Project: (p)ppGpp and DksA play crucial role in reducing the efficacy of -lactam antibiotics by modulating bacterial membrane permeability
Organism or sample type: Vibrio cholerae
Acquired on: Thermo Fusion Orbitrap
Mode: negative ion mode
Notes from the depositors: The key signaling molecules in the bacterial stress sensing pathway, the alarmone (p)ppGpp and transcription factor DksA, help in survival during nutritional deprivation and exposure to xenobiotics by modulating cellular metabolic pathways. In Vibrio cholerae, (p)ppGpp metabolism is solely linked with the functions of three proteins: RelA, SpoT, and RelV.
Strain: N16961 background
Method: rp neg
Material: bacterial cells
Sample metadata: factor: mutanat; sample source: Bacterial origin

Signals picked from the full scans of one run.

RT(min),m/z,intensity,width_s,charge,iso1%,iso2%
5.93,298.8875,4.3e3,36,-,-,-
5.93,367.9187,3.8e3,36,-,-,-
5.93,299.9310,3.7e3,16,-,-,-
5.93,281.8540,3.3e3,25,-,-,-
5.93,146.9828,2.8e3,27,-,-,-
5.96,100.9334,3.2e4,23,-,-,-
5.96,211.9181,9.1e3,170,-,-,-
5.96,90.9944,7.9e3,14,-,-,-
5.96,174.8282,4.3e3,27,-,-,-
5.96,141.0192,3.8e3,9,-,-,-
5.96,98.9557,3.3e3,27,-,-,-
5.96,217.9525,3.1e3,18,-,-,-
5.96,146.9435,2.9e3,12,-,-,-
5.98,243.9471,5.6e3,85,-,-,-
5.98,159.9862,4.3e3,46,-,-,-
5.98,142.9925,3.6e3,29,-,-,-
5.98,135.0311,3.5e3,39,-,-,-
5.98,177.9662,3.2e3,21,-,-,-
5.98,218.9823,3.1e3,14,-,-,-
5.98,187.0612,2.9e3,19,-,-,-
6.01,90.7736,7.0e3,32,-,-,-
6.01,88.9879,4.4e3,41,-,-,-
6.01,456.8618,3.7e3,30,-,-,-
6.01,404.0576,3.5e3,9,-,-,-
6.01,464.8786,3.3e3,14,-,-,-
6.01,297.9009,3.0e3,11,-,-,-
6.04,139.0763,2.3e4,18,-,-,-
6.04,259.1301,1.6e4,9,-,-,-
6.04,595.8592,3.4e3,11,-,-,-
6.04,220.1470,2.6e3,14,-,-,-
6.07,806.1324,1.2e4,5,-,-,-
6.07,188.9980,4.5e3,64,-,-,-
6.07,91.0545,4.3e3,46,-,-,-
6.07,248.8872,3.5e3,32,-,-,-
6.07,656.8853,3.4e3,11,-,-,-
6.07,224.9089,2.9e3,25,-,-,-
6.10,96.9599,3.0e4,19,-,-,-
6.10,475.8374,4.3e3,35,-,-,-
6.10,193.0354,3.7e3,39,-,-,-
6.10,385.8737,3.4e3,32,-,-,-
